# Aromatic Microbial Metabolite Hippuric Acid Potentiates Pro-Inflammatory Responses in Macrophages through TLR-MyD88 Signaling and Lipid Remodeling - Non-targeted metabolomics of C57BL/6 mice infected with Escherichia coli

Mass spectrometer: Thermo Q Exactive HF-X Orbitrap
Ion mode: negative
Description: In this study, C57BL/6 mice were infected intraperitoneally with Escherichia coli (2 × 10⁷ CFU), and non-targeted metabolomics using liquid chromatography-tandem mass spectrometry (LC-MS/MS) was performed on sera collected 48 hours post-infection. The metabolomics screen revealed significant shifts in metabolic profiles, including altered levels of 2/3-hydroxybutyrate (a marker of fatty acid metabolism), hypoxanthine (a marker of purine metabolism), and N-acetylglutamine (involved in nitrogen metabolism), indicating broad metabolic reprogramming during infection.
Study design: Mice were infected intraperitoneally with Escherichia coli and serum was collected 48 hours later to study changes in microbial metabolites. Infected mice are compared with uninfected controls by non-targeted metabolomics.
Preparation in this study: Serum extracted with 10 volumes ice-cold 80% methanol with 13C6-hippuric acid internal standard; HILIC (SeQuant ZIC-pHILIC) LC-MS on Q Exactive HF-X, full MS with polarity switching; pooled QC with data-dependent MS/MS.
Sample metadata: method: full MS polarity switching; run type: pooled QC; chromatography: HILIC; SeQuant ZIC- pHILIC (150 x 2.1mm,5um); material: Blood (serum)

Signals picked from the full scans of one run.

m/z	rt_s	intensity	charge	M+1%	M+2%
91.022	1058	1.8e6	-	-	-
157.123	1060	1.2e6	-	-	-
166.994	1060	4.9e5	-	-	-
174.953	1061	5.6e5	-	-	-
414.859	1061	2.7e5	-	-	-
84.009	1062	3.4e6	-	-	-
78.959	1062	1.2e6	-	-	-
101.061	1062	1.1e6	1	6	-
115.076	1062	1.0e6	-	-	-
352.860	1062	3.5e5	-	-	-
94.990	1065	5.6e5	-	-	-
93.035	1066	2.8e6	-	-	-
86.975	1066	2.2e6	-	-	-
94.993	1066	8.5e5	-	-	-
394.873	1066	4.0e5	-	-	-
548.867	1067	1.2e6	-	-	-
166.054	1067	8.5e5	-	-	-
174.961	1067	5.1e5	-	-	-
234.924	1069	1.9e6	-	-	-
276.880	1070	2.2e5	-	-	-
84.009	1072	3.5e6	-	-	-
191.020	1072	2.2e6	-	-	-
248.887	1072	2.7e5	-	-	-
121.029	1073	1.1e6	-	-	-
174.953	1074	6.1e5	-	-	-
116.929	1075	2.2e6	-	-	-
91.022	1075	1.8e6	-	-	-
78.959	1075	1.3e6	-	-	-
191.020	1076	2.3e6	-	-	-
196.895	1076	2.8e5	-	-	-
219.176	1077	3.0e6	-	-	-
234.936	1077	1.3e6	-	-	-
157.123	1077	1.2e6	-	-	-
89.024	1077	5.6e5	-	-	-
86.975	1079	2.0e6	-	-	-
194.906	1079	1.6e6	-	-	-
78.959	1079	1.2e6	-	-	-
219.176	1081	2.9e6	-	-	-
572.813	1081	2.2e5	-	-	-
191.020	1082	2.1e6	-	-	-
143.108	1083	1.3e6	-	-	-
94.993	1083	9.7e5	-	-	-
174.961	1083	5.0e5	-	-	-
143.108	1085	1.6e6	-	-	-
272.888	1085	4.2e5	-	-	-
214.937	1086	1.4e6	-	-	-
84.009	1087	3.5e6	-	-	-
157.123	1087	1.2e6	-	-	-
234.936	1090	1.5e6	-	-	-
143.108	1090	1.4e6	-	-	-
570.837	1091	2.1e5	-	-	-
191.020	1092	2.0e6	-	-	-
334.849	1092	5.1e5	-	-	-
249.885	1092	2.9e5	-	-	-
93.035	1093	2.6e6	-	-	-
94.993	1094	9.6e5	-	-	-
200.953	1094	2.5e5	-	-	-
101.061	1095	9.5e5	-	-	-
174.952	1095	5.6e5	-	-	-
89.024	1095	5.4e5	-	-	-
115.076	1097	1.0e6	-	-	-
219.176	1098	3.2e6	-	-	-
84.009	1099	3.2e6	-	-	-
94.993	1099	1.1e6	-	-	-
216.925	1099	9.7e5	-	-	-
275.882	1099	8.6e5	-	-	-
352.925	1099	3.1e5	-	-	-
80.965	1100	2.1e5	-	-	-
194.906	1103	1.5e6	-	-	-
157.123	1103	1.1e6	-	-	-
138.020	1105	2.1e6	-	-	-
116.929	1105	2.0e6	-	-	-
234.924	1105	1.7e6	-	-	-
91.022	1105	1.7e6	-	-	-
174.952	1105	5.3e5	-	-	-
84.009	1106	3.3e6	-	-	-
196.939	1106	2.7e6	-	-	-
234.936	1106	1.6e6	-	-	-
89.024	1106	5.6e5	-	-	-
216.934	1106	2.1e5	-	-	-
87.045	1107	6.4e5	-	-	-
90.934	1107	2.9e5	-	-	-
191.020	1109	2.2e6	-	-	-
157.123	1109	1.2e6	-	-	-
234.924	1110	1.7e6	-	-	-
91.022	1111	1.4e6	-	-	-
174.962	1111	3.7e5	-	-	-
116.929	1112	2.1e6	-	-	-
174.952	1114	4.5e5	-	-	-
101.061	1115	9.6e5	-	-	-
234.924	1116	1.9e6	-	-	-
176.961	1116	8.5e5	-	-	-
91.022	1118	1.6e6	-	-	-
84.009	1119	3.5e6	-	-	-
93.035	1119	2.7e6	-	-	-
191.020	1119	2.0e6	-	-	-
572.825	1119	2.6e5	-	-	-
219.176	1120	3.2e6	-	-	-
86.975	1120	2.2e6	-	-	-
94.993	1120	1.3e6	-	-	-
